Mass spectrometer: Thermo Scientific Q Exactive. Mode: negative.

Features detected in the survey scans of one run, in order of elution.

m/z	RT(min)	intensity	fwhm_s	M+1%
140.963	17.04	1.6e5	18	-
147.023	17.07	5.0e4	5	-
140.964	17.09	1.4e5	6	-
154.940	17.11	4.1e4	18	-
147.022	17.15	5.6e4	4	-
147.023	17.21	5.8e4	11	-
155.065	17.21	5.5e4	12	-
146.909	17.23	5.3e4	15	-
146.908	17.28	5.2e4	6	-
313.931	17.29	2.2e5	37	-
141.070	17.30	1.3e5	18	-
155.063	17.30	4.4e4	8	-
155.065	17.37	6.2e4	10	-
277.089	17.39	5.1e4	16	-
76.970	17.42	1.9e5	30	-
195.086	17.42	1.1e5	34	-
173.031	17.46	8.8e4	6	-
173.176	17.47	1.2e5	2	-
178.059	17.47	5.6e4	32	-
255.107	17.48	3.5e5	34	-
248.072	17.48	5.4e4	51	-
131.035	17.50	8.3e4	4	-
156.078	17.51	2.8e5	34	-
173.032	17.51	1.3e5	7	-
140.964	17.51	1.2e5	3	-
155.065	17.51	1.0e5	20	-
93.046	17.51	4.9e4	36	-
154.940	17.51	4.8e4	29	-
187.128	17.52	1.1e5	25	-
196.994	17.54	2.4e5	90	-
141.070	17.54	1.2e5	10	-
258.082	17.55	1.2e5	35	-
341.192	17.55	9.5e4	29	-
369.198	17.55	7.2e4	26	-
347.216	17.55	6.6e4	25	-
221.030	17.55	4.4e4	34	-
145.154	17.56	2.3e5	7	-
145.043	17.56	2.0e5	9	-
174.101	17.56	1.6e5	32	-
156.998	17.56	1.3e5	60	-
398.123	17.56	4.8e4	43	-
146.095	17.58	1.4e5	28	-
145.153	17.59	2.3e5	5	-
104.035	17.59	5.3e4	12	-
175.108	17.59	4.8e4	32	-
241.086	17.60	1.1e5	34	-
185.090	17.60	6.1e4	29	-
131.035	17.61	7.7e4	6	-
141.071	17.62	9.3e4	7	-
227.101	17.63	4.3e5	35	-
230.076	17.63	1.9e5	30	7
76.970	17.63	1.8e5	10	-
236.100	17.63	8.5e4	34	-
217.057	17.65	1.2e5	42	-
104.035	17.65	5.0e4	6	-
173.176	17.73	1.0e5	8	-
104.035	17.73	4.7e4	17	-
147.022	17.73	4.6e4	36	-
145.154	17.74	2.3e5	6	7
319.063	17.74	8.4e4	31	-
173.178	17.75	8.3e4	9	-
76.970	17.76	1.8e5	15	-
131.035	17.76	7.2e4	3	-
146.909	17.76	4.3e4	27	-
155.065	17.78	7.4e4	5	-
320.047	17.79	1.6e5	77	-
293.063	17.79	8.0e4	60	-
271.081	17.79	6.7e4	65	-
77.015	17.79	6.0e4	18	-
145.154	17.80	1.7e5	3	-
156.998	17.88	1.2e5	4	-
279.000	17.88	5.8e4	112	-
145.042	17.89	1.5e5	4	-
145.043	17.95	1.3e5	6	-
140.964	17.95	8.8e4	4	-
173.032	17.95	5.7e4	8	-
141.071	17.96	9.0e4	7	-
145.042	17.98	1.2e5	3	-
140.963	17.98	8.7e4	7	-
141.070	17.99	8.0e4	3	-
173.176	18.00	5.0e4	5	-
76.970	18.01	1.7e5	14	-
155.063	18.01	4.4e4	5	-
265.057	18.02	9.0e4	70	-
145.042	18.03	1.1e5	8	-
154.940	18.03	4.4e4	15	-
145.154	18.08	1.0e5	6	-
155.065	18.10	4.3e4	22	-
140.963	18.11	8.3e4	3	-
96.939	18.11	5.0e4	8	-
145.042	18.16	9.1e4	8	-
140.963	18.16	8.2e4	10	-
154.940	18.16	4.4e4	12	-
141.070	18.20	8.1e4	13	-
187.128	18.20	6.2e4	11	-
96.939	18.24	6.3e4	10	-
76.970	18.27	1.6e5	45	-
140.964	18.29	6.2e4	6	-
145.043	18.29	5.9e4	6	-
96.939	18.34	5.8e4	6	-
96.939	18.38	7.3e4	4	-
355.978	18.38	7.3e4	113	-
140.963	18.38	7.1e4	4	-
141.070	18.42	7.1e4	13	-
96.939	18.44	7.3e4	4	-
145.043	18.44	5.6e4	4	-
96.939	18.47	7.0e4	5	-
145.042	18.47	4.7e4	3	-
97.000	18.49	7.7e4	5	-
141.070	18.49	6.5e4	5	-
145.043	18.53	4.5e4	5	-
214.131	18.59	5.6e4	13	-
97.000	18.60	8.5e4	11	-
96.939	18.62	8.5e4	6	-
140.964	18.62	6.4e4	10	-
154.940	18.62	4.4e4	11	-
140.964	18.70	5.9e4	16	-
96.960	18.70	5.5e4	11	-
141.070	18.73	5.8e4	10	-
96.960	18.74	4.6e4	4	-
140.963	18.78	5.2e4	7	-
97.000	18.81	9.5e4	8	-
141.071	18.84	4.6e4	5	-
97.000	18.85	8.1e4	3	-
97.000	18.91	1.0e5	9	-
154.939	18.92	4.2e4	17	-
96.939	18.97	1.0e5	11	-
